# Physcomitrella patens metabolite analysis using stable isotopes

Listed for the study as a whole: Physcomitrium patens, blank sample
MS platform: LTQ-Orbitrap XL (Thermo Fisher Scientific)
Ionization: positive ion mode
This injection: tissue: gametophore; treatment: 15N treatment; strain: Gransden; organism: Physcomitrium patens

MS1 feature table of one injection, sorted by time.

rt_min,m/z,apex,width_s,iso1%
14.60,325.289,3.1e4,16,-
14.62,371.316,3.3e4,1307,-
14.65,400.145,3.8e4,12,-
14.69,390.153,3.1e4,14,21
14.73,181.132,2.1e5,11,-
14.73,315.147,1.1e5,9,17
14.73,281.095,1.1e5,9,-
14.73,312.155,8.5e4,9,-
14.73,180.135,3.1e4,19,-
14.73,314.150,3.0e4,9,-
14.76,339.129,5.2e4,11,13
14.76,287.071,5.0e4,11,-
14.76,384.187,4.0e4,9,-
14.76,349.253,3.9e4,11,20
14.76,345.265,2.7e4,17,-
14.76,348.256,2.6e4,16,-
14.80,301.051,1.6e5,9,14
14.80,457.151,9.6e4,9,-
14.85,353.108,1.5e5,10,13
14.85,398.166,1.5e5,10,15
14.85,357.268,9.6e4,17,18
14.85,180.633,8.5e4,19,-
14.85,335.097,7.1e4,10,14
14.85,407.027,6.0e4,10,-
14.85,425.179,3.5e4,10,-
14.88,360.259,1.7e5,19,-
14.88,179.138,4.6e4,17,24
14.97,141.959,1.2e5,82,-
14.97,249.123,5.0e4,9,-
15.00,428.226,1.7e5,9,15
15.00,427.229,9.1e4,9,-
15.00,197.143,6.8e4,10,-
15.00,401.017,6.2e4,11,14
15.00,437.064,5.5e4,9,-
15.00,405.150,2.8e4,8,-
15.00,412.082,2.5e4,11,-
15.04,166.086,1.7e5,8,-
15.04,220.118,1.4e5,8,-
15.04,219.047,8.5e4,8,-
15.04,218.549,4.7e4,8,-
15.04,400.195,4.7e4,8,-
15.04,437.087,4.6e4,8,-
15.04,436.079,4.4e4,8,-
15.04,436.090,2.9e4,11,-
15.04,222.118,2.8e4,7,-
15.07,121.078,1.9e5,8,-
15.07,597.263,1.3e5,8,44
15.07,596.267,6.5e4,8,-
15.07,495.174,2.8e4,15,-
15.10,442.184,1.7e5,9,-
15.10,443.181,1.1e5,9,21
15.10,548.247,8.3e4,7,-
15.10,549.244,7.5e4,9,23
15.10,441.187,5.1e4,9,-
15.10,198.147,2.9e4,9,-
15.13,122.081,5.8e4,8,-
15.13,149.060,4.8e4,8,-
15.13,267.008,4.7e4,8,-
15.13,166.089,4.5e4,6,-
15.13,379.264,3.0e4,11,-
15.13,190.135,3.0e4,13,-
15.13,375.276,2.7e4,9,-
15.16,460.182,1.9e5,6,-
15.16,433.106,1.5e5,12,19
15.16,195.123,6.2e4,12,-
15.16,432.109,3.0e4,12,-
15.18,340.160,1.8e5,8,13
15.18,206.121,1.5e5,18,23
15.18,411.236,1.1e5,16,29
15.18,687.374,1.0e5,8,31
15.18,277.092,9.1e4,10,14
15.18,231.050,8.3e4,10,-
15.18,240.181,6.0e4,12,10
15.18,281.107,5.6e4,10,-
15.18,410.239,5.6e4,16,-
15.18,407.248,5.0e4,16,-
15.18,390.048,4.8e4,10,-
15.18,683.387,4.0e4,8,-
15.18,167.080,3.7e4,7,-
15.18,686.377,3.6e4,8,-
15.18,349.022,3.2e4,10,-
15.18,685.380,3.2e4,8,-
15.18,195.528,3.0e4,10,-
15.18,127.039,2.8e4,10,-
15.18,389.041,2.6e4,10,-
15.21,205.623,6.7e4,16,28
15.21,204.127,6.4e4,16,26
15.21,409.242,3.9e4,14,-
15.21,174.122,3.0e4,12,-
15.21,239.081,2.8e4,8,-
15.21,237.087,2.7e4,9,-
15.21,607.213,2.7e4,7,-
15.21,400.145,2.6e4,10,-
15.21,191.143,2.6e4,10,-
15.24,205.124,5.1e4,14,20
15.24,311.124,3.9e4,7,-
15.24,445.134,3.7e4,9,-
15.24,204.626,2.7e4,16,27
15.27,408.096,1.6e5,10,17
15.27,310.150,9.5e4,9,12
